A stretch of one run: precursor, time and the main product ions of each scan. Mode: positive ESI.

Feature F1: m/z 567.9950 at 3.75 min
70.0361 (22) 86.0692 (34) 118.0622 (14) 169.1143 (100) 170.1169 (11) 183.1309 (17) 195.0589 (9) 197.1115 (29) 211.1283 (9) 213.0710 (9) 231.1555 (31) 241.0685 (8) 310.2013 (8) 338.1256 (41) 339.1288 (9) 388.7337 (9) 404.7200 (12) 409.2021 (34) 410.2047 (8) 437.1969 (38) 438.2003 (11) 461.2637 (8) 467.2693 (7) 496.8028 (11) 510.7997 (20) 511.3024 (12) 550.2842 (9) 559.3294 (8)

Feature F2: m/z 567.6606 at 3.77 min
70.0359 (25) 86.0693 (30) 118.0628 (14) 155.0614 (6) 169.1144 (100) 170.1177 (14) 183.1306 (18) 197.1115 (32) 211.1286 (8) 213.0714 (7) 231.1557 (28) 241.0677 (11) 310.2026 (9) 338.1259 (43) 339.1293 (8) 404.7213 (10) 405.2192 (7) 409.2018 (31) 410.2066 (7) 437.1981 (40) 438.2014 (11) 461.2655 (7) 496.8042 (7) 497.3026 (7) 510.8007 (19) 511.3014 (12) 550.2853 (8) 559.3279 (7)

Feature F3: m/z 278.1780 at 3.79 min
84.0533 (6) 91.0277 (43) 103.0289 (5) 105.0447 (51) 115.0300 (13) 117.0460 (61) 118.0494 (7) 129.0469 (24) 141.0483 (9) 153.0487 (5) 155.0650 (37) 178.0594 (30) 179.0666 (35) 180.0695 (5) 190.0601 (6) 191.0679 (100) 192.0734 (26) 193.0830 (16) 203.0691 (33) 204.0761 (32) 205.0843 (51) 206.0883 (8) 217.0861 (13) 218.0933 (66) 219.0963 (13) 233.1175 (62) 234.1207 (11) 278.1780 (26)

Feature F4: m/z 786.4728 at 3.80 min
70.0360 (17) 86.0691 (41) 183.1308 (47) 185.1469 (9) 209.0757 (10) 211.1281 (54) 231.1553 (100) 232.1594 (13) 280.1539 (26) 308.1507 (15) 324.2187 (24) 393.2436 (41) 421.2393 (31) 422.2420 (9) 441.3025 (63) 442.3053 (16) 444.2531 (10) 461.2649 (11) 478.2623 (40) 479.2663 (12) 552.3200 (20) 552.8213 (15) 566.3179 (30) 566.8179 (23) 614.8447 (25) 615.3459 (17) 671.3892 (15) 671.8897 (18)

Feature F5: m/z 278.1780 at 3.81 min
84.0531 (5) 91.0275 (47) 105.0445 (51) 115.0301 (15) 117.0459 (62) 118.0492 (5) 129.0471 (22) 141.0481 (10) 155.0650 (36) 178.0590 (30) 179.0666 (38) 180.0706 (5) 190.0601 (8) 191.0677 (100) 192.0737 (24) 193.0828 (17) 203.0690 (34) 204.0759 (35) 205.0842 (51) 206.0877 (8) 207.0999 (5) 217.0858 (12) 218.0929 (67) 219.0961 (12) 231.1017 (5) 233.1175 (64) 234.1213 (11) 278.1780 (26)

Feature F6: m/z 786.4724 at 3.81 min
70.0361 (21) 86.0692 (45) 183.1311 (52) 189.0687 (13) 209.0754 (13) 211.1278 (56) 231.1555 (100) 232.1585 (12) 263.1260 (12) 280.1537 (25) 308.1494 (13) 324.2178 (31) 360.1828 (15) 393.2422 (42) 394.2464 (12) 421.2385 (34) 441.3021 (52) 442.3041 (15) 478.2618 (38) 479.2646 (13) 552.3181 (20) 552.8224 (14) 566.3154 (26) 566.8201 (22) 614.8448 (27) 615.3463 (18) 671.3885 (16) 671.8912 (15)

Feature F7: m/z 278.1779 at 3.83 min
84.0534 (6) 91.0275 (43) 103.0285 (7) 105.0446 (53) 115.0303 (16) 117.0456 (52) 129.0480 (19) 141.0476 (8) 153.0494 (5) 155.0653 (33) 178.0592 (29) 179.0669 (31) 190.0608 (5) 191.0677 (100) 192.0731 (23) 193.0820 (14) 203.0682 (34) 204.0752 (28) 205.0844 (46) 206.0874 (8) 217.0840 (13) 218.0931 (66) 219.0966 (11) 231.1010 (5) 233.1172 (44) 234.1197 (7) 251.0687 (6) 278.1776 (22)

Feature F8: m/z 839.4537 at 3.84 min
169.1145 (22) 189.0683 (6) 197.1116 (8) 199.0901 (7) 227.0881 (24) 263.1281 (15) 296.1858 (7) 310.1296 (19) 340.1779 (14) 342.1736 (9) 360.1850 (7) 381.2054 (35) 382.2089 (8) 409.2022 (87) 410.2047 (18) 455.2609 (14) 480.2762 (25) 481.2807 (7) 489.2334 (30) 490.2378 (8) 508.2735 (100) 509.2765 (28) 583.3221 (52) 584.3259 (18) 607.3436 (38) 608.3472 (14) 809.4231 (14) 810.4276 (6)

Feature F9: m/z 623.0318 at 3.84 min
189.0693 (14) 269.9243 (5) 287.9364 (4) 289.9313 (8) 290.9160 (5) 291.9262 (4) 331.9439 (12) 351.9518 (9) 353.9468 (4) 373.9571 (5) 393.9633 (24) 395.9607 (4) 413.9699 (15) 415.9656 (14) 455.9825 (22) 457.9785 (6) 475.9893 (24) 477.9853 (37) 478.9832 (4) 540.0036 (100) 541.0066 (9) 558.0156 (34) 559.0175 (4) 623.0314 (92)

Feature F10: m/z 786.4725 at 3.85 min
70.0360 (36) 86.0330 (17) 86.0692 (65) 120.0572 (26) 129.0800 (18) 136.0533 (17) 155.0601 (20) 169.1151 (24) 171.0568 (32) 183.1305 (62) 189.0689 (100) 211.1277 (63) 227.0884 (24) 229.1389 (36) 231.1553 (78) 263.1246 (57) 280.1516 (22) 324.2178 (19) 360.1820 (64) 393.2415 (30) 421.2384 (29) 441.3002 (51) 478.2614 (34) 552.8160 (21) 566.3155 (24) 566.8195 (17) 614.8442 (24) 782.8895 (21)

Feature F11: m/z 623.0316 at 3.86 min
125.9687 (5) 189.0694 (13) 269.9245 (6) 287.9361 (4) 289.9323 (8) 290.9158 (4) 291.9271 (5) 311.9373 (4) 329.9491 (5) 331.9443 (13) 333.9412 (4) 351.9516 (9) 353.9471 (5) 373.9569 (6) 391.9690 (4) 393.9636 (25) 395.9596 (4) 413.9706 (15) 415.9669 (15) 455.9826 (20) 457.9796 (6) 475.9898 (25) 477.9855 (39) 478.9836 (4) 540.0039 (100) 541.0070 (10) 558.0157 (32) 623.0317 (92)

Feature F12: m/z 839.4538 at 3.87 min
70.0358 (12) 86.0690 (18) 120.0568 (16) 129.0801 (11) 169.1143 (26) 171.0593 (11) 189.0687 (28) 211.1284 (11) 227.0874 (29) 229.1390 (12) 263.1266 (31) 310.1287 (21) 360.1831 (25) 381.2059 (32) 409.2021 (88) 410.2030 (17) 437.1974 (13) 441.3025 (11) 455.2613 (14) 480.2776 (21) 489.2339 (29) 508.2728 (100) 509.2766 (27) 583.3224 (46) 584.3190 (19) 607.3435 (39) 608.3468 (13) 809.4244 (15)

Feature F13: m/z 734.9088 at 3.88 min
70.0362 (10) 86.0327 (8) 86.0692 (20) 120.0568 (8) 129.0797 (5) 132.0431 (5) 143.0966 (4) 155.0621 (4) 169.1143 (4) 171.0562 (5) 183.1311 (7) 188.0854 (5) 189.0694 (100) 190.0729 (10) 199.0918 (4) 211.1280 (8) 227.0883 (8) 229.1403 (6) 231.1550 (10) 263.1256 (11) 313.1656 (6) 441.3020 (4) 488.2463 (4) 573.3427 (4) 583.3204 (7) 601.3313 (7) 644.0098 (8) 680.3978 (8)

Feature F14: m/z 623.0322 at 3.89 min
125.9684 (4) 189.0695 (13) 269.9243 (5) 287.9351 (4) 289.9313 (8) 290.9158 (4) 291.9273 (4) 311.9358 (4) 329.9481 (4) 331.9445 (13) 333.9399 (4) 349.9554 (4) 351.9516 (9) 353.9465 (5) 373.9568 (4) 393.9639 (23) 395.9603 (4) 413.9701 (15) 415.9663 (13) 455.9824 (19) 457.9791 (6) 475.9903 (25) 477.9852 (36) 478.9816 (4) 540.0034 (100) 541.0067 (10) 558.0149 (32) 623.0316 (89)

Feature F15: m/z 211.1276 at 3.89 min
70.0353 (50) 72.0516 (9) 86.0690 (23) 91.0294 (8) 92.9954 (6) 95.0592 (6) 98.0333 (73) 112.0020 (8) 112.9683 (5) 114.0669 (43) 123.0003 (14) 127.0637 (8) 138.1053 (71) 153.0440 (12) 154.0524 (100) 155.0616 (11) 155.1339 (22) 166.1032 (7) 170.0748 (8) 183.1308 (42) 194.0990 (10) 211.1257 (63)

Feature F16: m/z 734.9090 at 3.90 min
70.0358 (11) 86.0327 (9) 86.0693 (21) 120.0578 (16) 127.0627 (6) 129.0798 (8) 132.0433 (6) 136.0518 (7) 155.0610 (9) 169.1145 (7) 171.0580 (11) 183.1308 (7) 189.0693 (100) 190.0722 (10) 211.1270 (9) 226.1050 (7) 227.0886 (11) 229.1404 (9) 231.1556 (12) 263.1279 (14) 313.1633 (5) 567.3109 (5) 583.3187 (7) 601.3334 (5) 622.0311 (9) 644.0089 (10) 652.4029 (6) 680.3999 (8)

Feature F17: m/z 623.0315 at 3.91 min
189.0696 (7) 269.9250 (5) 287.9360 (5) 289.9313 (8) 290.9160 (5) 291.9275 (4) 311.9379 (4) 329.9485 (4) 331.9437 (13) 333.9407 (4) 351.9510 (9) 353.9469 (5) 373.9570 (4) 391.9687 (4) 393.9634 (24) 395.9610 (4) 413.9707 (15) 415.9667 (15) 455.9828 (21) 457.9788 (7) 475.9899 (21) 477.9858 (40) 478.9838 (4) 540.0042 (100) 541.0068 (11) 558.0143 (34) 623.0320 (93)

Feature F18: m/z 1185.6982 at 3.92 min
189.0696 (7) 284.1840 (14) 318.1339 (11) 369.2778 (6) 397.2732 (5) 403.2276 (7) 431.2238 (16) 488.2467 (15) 505.2711 (6) 573.3386 (22) 574.3407 (6) 601.3347 (47) 602.3373 (13) 714.4203 (18) 715.4210 (8) 771.4426 (10) 789.4166 (61) 790.4210 (29) 791.4282 (6) 827.5068 (17) 828.5128 (7) 884.5269 (16) 885.5328 (8) 969.6236 (11) 997.6140 (55) 998.6196 (29) 999.6194 (9) 1185.6971 (100)

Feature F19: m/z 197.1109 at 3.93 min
70.0354 (57) 72.0516 (6) 98.0331 (45) 98.9495 (34) 100.0495 (7) 116.9610 (16) 124.0890 (46) 126.0556 (7) 132.9336 (14) 134.9741 (7) 136.9988 (5) 137.0484 (8) 141.1167 (23) 152.0852 (8) 153.0427 (13) 153.0803 (6) 154.0530 (100) 169.0554 (7) 169.1135 (28) 170.1163 (5) 177.0129 (7) 180.0836 (7) 195.0927 (6) 197.1112 (41)

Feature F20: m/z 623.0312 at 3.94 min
125.9686 (5) 189.0692 (9) 269.9246 (6) 287.9364 (5) 289.9315 (8) 290.9160 (5) 291.9276 (5) 311.9372 (5) 329.9487 (5) 331.9449 (15) 333.9403 (5) 349.9557 (4) 351.9521 (10) 353.9472 (6) 373.9559 (6) 393.9633 (27) 395.9603 (5) 413.9701 (18) 415.9658 (15) 455.9831 (23) 457.9784 (7) 475.9900 (27) 477.9851 (42) 478.9849 (4) 540.0036 (100) 541.0059 (11) 558.0147 (34) 623.0308 (90)

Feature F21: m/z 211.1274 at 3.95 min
70.0359 (60) 72.0154 (13) 79.0257 (5) 86.0695 (16) 91.0276 (6) 93.0418 (5) 98.0338 (100) 110.0361 (8) 114.0669 (29) 130.9795 (9) 137.0477 (5) 137.0849 (6) 138.1056 (73) 148.9904 (11) 153.0445 (16) 154.0524 (83) 155.0584 (10) 155.1354 (15) 166.1028 (6) 168.1142 (7) 183.1304 (26) 194.0988 (8) 197.1125 (6) 211.1275 (61)

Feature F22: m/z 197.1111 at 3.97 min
70.0356 (45) 72.0517 (10) 80.0190 (6) 98.0339 (64) 98.9491 (38) 100.0495 (9) 110.0484 (7) 113.0456 (6) 116.9609 (9) 124.0891 (47) 124.9952 (5) 126.0548 (5) 130.9787 (12) 132.9359 (5) 134.9740 (13) 135.0685 (6) 136.9966 (8) 137.0473 (6) 141.1179 (6) 150.9482 (5) 153.0450 (29) 153.1185 (6) 154.0521 (100) 155.0552 (9) 169.1133 (30) 180.0815 (10) 195.0931 (8) 197.1102 (37)

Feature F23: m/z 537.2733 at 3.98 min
70.0355 (33) 84.0533 (35) 86.0688 (15) 102.0302 (9) 110.0465 (16) 116.0465 (13) 120.0569 (28) 127.0637 (11) 129.0795 (40) 136.0538 (19) 143.0947 (12) 155.0618 (9) 166.0666 (13) 169.1144 (30) 181.0793 (9) 181.1150 (10) 197.1107 (11) 217.1179 (17) 226.1400 (26) 240.1159 (13) 245.1133 (14) 258.1317 (9) 263.1249 (100) 264.1274 (17) 326.1600 (16) 389.1795 (13) 389.2090 (11) 535.3201 (17)

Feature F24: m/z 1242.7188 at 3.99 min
120.0572 (7) 169.1153 (5) 183.1319 (5) 189.0704 (6) 244.1151 (6) 318.1380 (7) 341.2064 (7) 360.1832 (14) 361.1833 (6) 431.2260 (9) 488.2512 (9) 573.3389 (19) 574.3393 (6) 601.3328 (34) 602.3358 (10) 743.4467 (6) 771.4514 (7) 772.4440 (6) 789.4188 (41) 790.4221 (18) 791.4205 (6) 884.5350 (12) 885.5245 (9) 941.5488 (9) 1054.6348 (29) 1055.6426 (14) 1056.6497 (10) 1242.7172 (100)

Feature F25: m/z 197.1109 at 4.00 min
70.0362 (49) 71.0414 (7) 72.0517 (10) 72.9080 (7) 98.0341 (53) 98.9502 (39) 100.0496 (13) 116.9620 (16) 124.0876 (66) 124.9971 (8) 125.0907 (8) 126.0292 (5) 126.0533 (6) 132.9340 (6) 141.1165 (18) 147.0647 (8) 150.9429 (7) 153.0461 (23) 154.0535 (100) 155.0564 (7) 169.1132 (27) 180.0797 (10) 197.1106 (34)

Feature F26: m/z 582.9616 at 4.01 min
70.0356 (26) 84.0526 (8) 86.0313 (8) 86.0700 (17) 110.0459 (27) 115.0616 (8) 120.0568 (19) 127.0642 (13) 129.0787 (33) 136.0535 (19) 166.0671 (15) 169.1135 (31) 171.0591 (10) 181.0791 (9) 189.0705 (11) 197.1115 (26) 217.1167 (11) 226.1393 (29) 227.0856 (13) 231.1531 (7) 245.1128 (11) 248.1367 (8) 263.1259 (100) 264.1291 (14) 266.1459 (15) 326.1651 (11) 353.2090 (8) 526.2423 (12)

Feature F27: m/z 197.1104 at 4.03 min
68.0204 (6) 70.0360 (31) 72.0502 (8) 98.0333 (43) 98.9492 (35) 99.0391 (6) 100.0493 (17) 112.0051 (12) 116.9612 (21) 123.0689 (5) 124.0894 (37) 124.9970 (6) 125.0938 (12) 126.0098 (8) 126.0527 (6) 134.9732 (10) 136.9951 (7) 141.1171 (12) 148.9914 (6) 150.9491 (11) 153.0452 (18) 154.0525 (100) 155.0508 (6) 169.1129 (32) 180.0823 (9) 197.1096 (29)

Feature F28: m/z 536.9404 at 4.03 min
70.0359 (40) 84.0530 (30) 86.0690 (15) 110.0463 (16) 120.0568 (29) 127.0632 (11) 129.0790 (51) 136.0535 (21) 155.0625 (12) 166.0662 (14) 167.0697 (10) 169.1127 (30) 171.0582 (10) 181.0780 (10) 197.1098 (22) 209.0742 (10) 211.1293 (11) 217.1185 (20) 226.1388 (37) 229.1375 (10) 240.1174 (17) 245.1145 (21) 258.1285 (13) 263.1258 (100) 264.1279 (22) 326.1623 (17) 389.1810 (21) 535.3257 (17)

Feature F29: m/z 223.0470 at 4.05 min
73.0162 (5) 130.9793 (5) 132.9916 (3) 151.0035 (11) 152.9850 (5) 164.9656 (4) 167.0029 (4) 169.0151 (12) 178.9493 (4) 189.0033 (3) 190.9836 (63) 191.9831 (8) 192.9805 (8) 196.9569 (8) 207.0157 (56) 208.0160 (6) 208.9948 (100) 209.9945 (14) 210.9919 (9) 214.9666 (4) 216.9502 (3)

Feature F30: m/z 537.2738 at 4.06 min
70.0358 (17) 84.0534 (8) 86.0688 (6) 116.0462 (5) 120.0565 (10) 129.0795 (17) 136.0533 (13) 166.0664 (8) 169.1146 (13) 181.0783 (5) 197.1101 (5) 217.1154 (5) 226.1398 (11) 240.1193 (7) 245.1145 (5) 263.1263 (34) 264.1295 (8) 326.1602 (7) 504.2288 (5) 513.2294 (11) 513.7318 (6) 517.2347 (5) 521.2469 (7) 526.2386 (20) 526.7408 (11) 535.2430 (100) 535.3205 (7) 535.7477 (66)

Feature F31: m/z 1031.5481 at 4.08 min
184.1884 (9) 227.0868 (11) 278.1028 (5) 279.0859 (7) 296.1129 (5) 314.1240 (7) 379.1542 (5) 397.1665 (4) 441.3023 (6) 604.3694 (5) 617.3642 (6) 737.4128 (5) 754.4376 (10) 969.4990 (5) 978.5024 (6) 979.4828 (10) 980.4886 (6) 995.5278 (16) 996.5151 (22) 997.4964 (45) 998.4995 (18) 999.5046 (7) 1003.5518 (5) 1013.5367 (26) 1014.5223 (73) 1015.5248 (35) 1016.5317 (12) 1031.5477 (100)

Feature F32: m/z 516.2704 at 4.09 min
70.0358 (21) 86.0317 (7) 107.0228 (6) 110.0472 (12) 120.0581 (9) 129.0788 (15) 136.0531 (87) 137.0559 (8) 171.0569 (13) 184.1874 (100) 185.1913 (14) 189.0710 (8) 199.0894 (21) 209.1727 (11) 226.1383 (7) 227.0882 (21) 233.0760 (10) 250.1052 (10) 263.1260 (10) 278.0992 (11) 296.1115 (9) 307.0814 (8) 314.1243 (15) 340.2489 (10) 379.1599 (6) 394.1162 (7) 397.1652 (8) 414.1913 (11)

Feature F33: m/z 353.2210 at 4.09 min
70.0353 (11) 110.0467 (21) 116.0466 (6) 119.0627 (10) 120.0556 (18) 122.0473 (6) 129.0462 (8) 129.0807 (16) 130.9786 (18) 131.9871 (6) 136.0533 (19) 147.0205 (7) 157.0803 (9) 175.0985 (6) 183.1331 (6) 185.1128 (7) 188.0660 (7) 197.0844 (8) 203.0887 (18) 223.0333 (6) 235.1534 (17) 259.1551 (27) 260.1581 (9) 270.1753 (13) 310.2674 (7) 335.2074 (19) 351.2034 (32) 353.2204 (100)

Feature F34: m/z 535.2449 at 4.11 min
70.0359 (8) 84.0531 (5) 110.0468 (4) 116.0462 (4) 120.0566 (9) 129.0790 (13) 136.0540 (4) 169.1134 (8) 226.1387 (5) 240.1199 (4) 245.1147 (4) 263.1254 (21) 389.1785 (4) 504.2266 (8) 504.7227 (5) 513.2306 (13) 513.7318 (7) 514.2302 (4) 517.7350 (3) 520.2404 (4) 520.7380 (4) 521.2471 (10) 521.7477 (6) 526.2395 (18) 526.7393 (17) 527.2372 (8) 533.3083 (3) 535.2448 (100)

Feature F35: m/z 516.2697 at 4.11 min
70.0357 (27) 74.0314 (11) 86.0695 (19) 87.0283 (16) 110.0476 (33) 120.0570 (26) 127.0622 (21) 129.0794 (45) 130.9786 (12) 136.0536 (100) 137.0567 (12) 143.0592 (15) 155.0597 (24) 169.1147 (24) 171.0557 (14) 184.1885 (74) 185.1882 (12) 199.0876 (20) 209.1710 (15) 226.1398 (16) 227.0863 (40) 250.1061 (14) 263.1258 (35) 266.1449 (12) 296.1129 (16) 314.1251 (15) 397.1741 (12) 425.1834 (18)

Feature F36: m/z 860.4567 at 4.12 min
86.0693 (11) 120.0573 (12) 129.0787 (14) 171.0557 (7) 189.0691 (7) 243.1213 (8) 244.0775 (9) 257.1845 (6) 259.0775 (19) 263.1252 (10) 277.0916 (12) 289.0736 (32) 361.1812 (9) 385.1077 (9) 390.1803 (9) 403.1214 (50) 404.1266 (10) 437.1988 (7) 457.1693 (9) 474.1985 (10) 502.1942 (46) 503.1968 (10) 535.2462 (10) 601.2655 (15) 631.3616 (10) 722.4079 (7) 722.9102 (7) 860.4565 (100)

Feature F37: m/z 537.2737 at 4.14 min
70.0350 (46) 84.0534 (41) 86.0687 (10) 110.0457 (14) 115.0614 (10) 120.0574 (28) 129.0791 (54) 136.0533 (23) 155.0624 (9) 166.0657 (15) 169.1146 (27) 171.0580 (12) 197.1116 (14) 209.0761 (18) 217.1174 (15) 226.1407 (40) 229.1379 (9) 245.1125 (16) 263.1256 (84) 264.1288 (10) 326.1582 (12) 389.1768 (11) 513.2328 (14) 526.2405 (21) 526.7312 (11) 535.2441 (100) 535.3235 (11) 535.7449 (57)

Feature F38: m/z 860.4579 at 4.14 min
70.0359 (24) 86.0704 (20) 102.0299 (13) 120.0569 (27) 127.0633 (20) 129.0794 (30) 136.0536 (15) 143.0960 (14) 155.0609 (16) 171.0574 (12) 188.0835 (11) 189.0685 (16) 199.0919 (16) 227.0853 (18) 229.1410 (15) 243.1294 (10) 259.0804 (14) 263.1278 (22) 289.0743 (29) 360.1859 (12) 361.1810 (19) 385.1096 (11) 403.1233 (45) 404.1273 (11) 405.1188 (14) 502.1901 (26) 503.1961 (13) 860.4565 (100)

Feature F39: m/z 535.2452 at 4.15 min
70.0358 (42) 84.0540 (32) 86.0685 (12) 102.0273 (13) 110.0468 (19) 116.0461 (22) 120.0565 (30) 129.0794 (79) 136.0536 (46) 155.0615 (12) 166.0671 (16) 169.1148 (38) 181.0785 (12) 197.1119 (21) 209.0768 (13) 215.1061 (11) 217.1168 (17) 226.1397 (28) 227.0897 (12) 245.1136 (11) 263.1256 (100) 264.1287 (21) 326.1618 (14) 389.1791 (18) 389.2050 (15) 526.2410 (20) 533.3115 (13) 535.2451 (42)

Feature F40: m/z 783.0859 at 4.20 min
86.0693 (61) 120.0575 (32) 129.0802 (26) 155.0602 (29) 171.0579 (20) 172.0509 (30) 184.0505 (20) 229.1051 (22) 243.0942 (39) 263.1241 (20) 317.2056 (35) 330.1344 (20) 334.1299 (28) 388.2479 (30) 445.1596 (27) 449.1978 (26) 458.1964 (19) 459.2903 (24) 530.2557 (20) 540.2413 (24) 542.2493 (100) 542.7563 (55) 543.2593 (18) 558.2512 (39) 560.3393 (52) 561.3407 (21) 657.3248 (37) 673.4245 (42)

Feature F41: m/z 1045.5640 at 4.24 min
136.0539 (7) 198.2054 (9) 199.0918 (6) 227.0876 (19) 278.1037 (8) 279.0840 (8) 314.1248 (12) 354.2670 (7) 397.1665 (7) 455.3178 (7) 517.3370 (7) 751.4245 (6) 768.4559 (11) 784.4339 (8) 992.5129 (7) 993.5016 (13) 994.5129 (6) 1009.5414 (15) 1010.5317 (20) 1011.5159 (50) 1012.5167 (22) 1013.5199 (8) 1017.5630 (6) 1027.5476 (25) 1028.5386 (74) 1029.5450 (37) 1030.5427 (13) 1045.5640 (100)

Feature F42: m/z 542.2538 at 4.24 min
70.0356 (6) 86.0686 (3) 115.0620 (3) 120.0562 (4) 127.0629 (4) 129.0797 (6) 136.0537 (5) 155.0616 (4) 197.1121 (3) 263.1267 (8) 511.2316 (7) 511.7307 (6) 512.2327 (3) 518.2468 (4) 519.2499 (3) 520.2386 (12) 520.7422 (7) 521.2447 (3) 524.2384 (4) 524.7437 (3) 527.2465 (6) 528.2521 (9) 528.7543 (4) 533.2466 (16) 533.7471 (15) 534.2528 (6) 534.7484 (3) 542.2513 (100)

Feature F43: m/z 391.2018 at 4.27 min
70.0348 (1) 84.0511 (2) 86.0683 (3) 110.0467 (3) 113.0338 (2) 120.0564 (5) 127.0274 (1) 127.0603 (1) 129.0813 (3) 130.0403 (2) 130.9772 (3) 144.0600 (2) 147.0558 (1) 149.0729 (1) 197.1173 (2) 209.0436 (2) 235.1026 (2) 275.1112 (1) 333.1581 (1) 389.2145 (11) 391.2007 (100)

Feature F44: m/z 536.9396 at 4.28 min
70.0355 (44) 84.0536 (19) 110.0459 (14) 115.0616 (13) 116.0478 (10) 120.0570 (20) 129.0794 (39) 136.0532 (24) 155.0620 (12) 166.0640 (11) 167.0606 (10) 169.1131 (32) 171.0547 (10) 181.0785 (11) 183.1282 (8) 189.0678 (9) 197.1145 (15) 213.1061 (11) 217.1179 (15) 226.1397 (29) 240.1172 (9) 245.1139 (15) 263.1251 (100) 264.1287 (22) 326.1603 (15) 389.1807 (18) 535.3219 (20) 535.3906 (8)

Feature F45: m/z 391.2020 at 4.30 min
70.0348 (5) 84.0173 (6) 84.0530 (7) 86.0679 (4) 93.0437 (3) 110.0453 (10) 112.0518 (3) 120.0578 (3) 166.0411 (3) 167.0036 (5) 169.0890 (4) 197.1107 (6) 205.0256 (3) 209.0457 (6) 209.0789 (3) 229.0668 (3) 287.1094 (3) 373.1805 (4) 389.2130 (22) 391.2019 (100)

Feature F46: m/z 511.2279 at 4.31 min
70.0364 (15) 84.0534 (4) 110.0464 (8) 120.0576 (6) 127.0626 (4) 129.0798 (12) 136.0528 (11) 155.0632 (6) 183.1348 (4) 217.1066 (4) 226.1389 (6) 231.1076 (4) 244.1516 (4) 263.1249 (7) 363.1852 (5) 389.2105 (4) 407.2128 (100) 408.2148 (36)

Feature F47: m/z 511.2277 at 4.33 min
70.0359 (35) 84.0158 (9) 86.0685 (7) 102.0299 (7) 110.0472 (24) 120.0575 (22) 127.0625 (11) 129.0785 (41) 136.0537 (26) 141.0800 (11) 155.0616 (13) 166.0703 (8) 169.1124 (10) 181.0781 (11) 183.1277 (12) 217.1130 (9) 226.1388 (28) 231.1044 (10) 245.1151 (9) 252.1200 (7) 263.1250 (18) 266.1477 (12) 337.2119 (8) 363.1895 (8) 407.2111 (100) 408.2148 (48) 409.2329 (8) 509.3126 (8)

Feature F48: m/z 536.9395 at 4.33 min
70.0354 (42) 84.0170 (17) 84.0534 (23) 86.0329 (11) 86.0680 (13) 102.0294 (10) 110.0456 (13) 115.0616 (15) 116.0481 (17) 120.0572 (35) 129.0795 (59) 136.0547 (25) 155.0610 (9) 169.1129 (41) 171.0564 (11) 181.0826 (12) 197.1110 (23) 209.0775 (13) 217.1184 (15) 226.1387 (37) 241.1056 (14) 245.1131 (13) 263.1253 (100) 264.1292 (18) 326.1640 (13) 371.1660 (14) 389.1786 (13) 535.3143 (14)

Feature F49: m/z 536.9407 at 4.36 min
70.0355 (41) 84.0534 (15) 86.0697 (9) 102.0292 (8) 110.0470 (10) 115.0631 (9) 116.0462 (11) 120.0566 (22) 129.0793 (45) 136.0529 (17) 155.0617 (12) 166.0643 (11) 169.1151 (23) 181.0785 (12) 197.1108 (19) 209.0756 (11) 215.1030 (8) 217.1178 (18) 226.1398 (40) 245.1140 (13) 258.1301 (8) 263.1260 (100) 264.1292 (21) 326.1606 (10) 371.1653 (14) 389.1798 (14) 486.2329 (9) 535.3243 (19)

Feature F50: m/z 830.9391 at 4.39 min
86.0690 (12) 129.0794 (38) 136.0526 (13) 155.0610 (14) 159.0715 (12) 171.0569 (14) 188.0531 (29) 205.0800 (18) 228.1577 (11) 231.0626 (61) 258.0974 (12) 263.1262 (19) 286.1264 (25) 302.1049 (56) 303.1118 (14) 333.1826 (100) 334.1850 (19) 341.1747 (34) 399.1235 (17) 417.1385 (96) 418.1392 (29) 419.1390 (16) 502.2270 (15) 530.2289 (81) 531.2272 (14) 569.2863 (12) 643.3148 (30) 717.3898 (16)

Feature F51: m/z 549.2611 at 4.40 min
70.0354 (13) 84.0538 (4) 86.0336 (5) 86.0690 (9) 120.0562 (6) 127.0644 (5) 129.0798 (10) 136.0527 (5) 171.0568 (6) 183.1304 (6) 211.1288 (8) 226.1402 (5) 229.1398 (13) 263.1267 (11) 518.2550 (5) 518.7414 (7) 527.2451 (14) 527.7488 (9) 531.7532 (4) 534.2571 (6) 534.7582 (4) 535.2696 (5) 535.7650 (6) 540.2554 (26) 540.7552 (16) 541.2589 (8) 547.3572 (18) 549.2601 (100)

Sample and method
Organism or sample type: Staphylococcus sp.
Instrument: impact HD
Sample: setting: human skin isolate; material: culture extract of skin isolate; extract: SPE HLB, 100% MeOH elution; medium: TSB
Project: Human Skin Microbiome Isolates
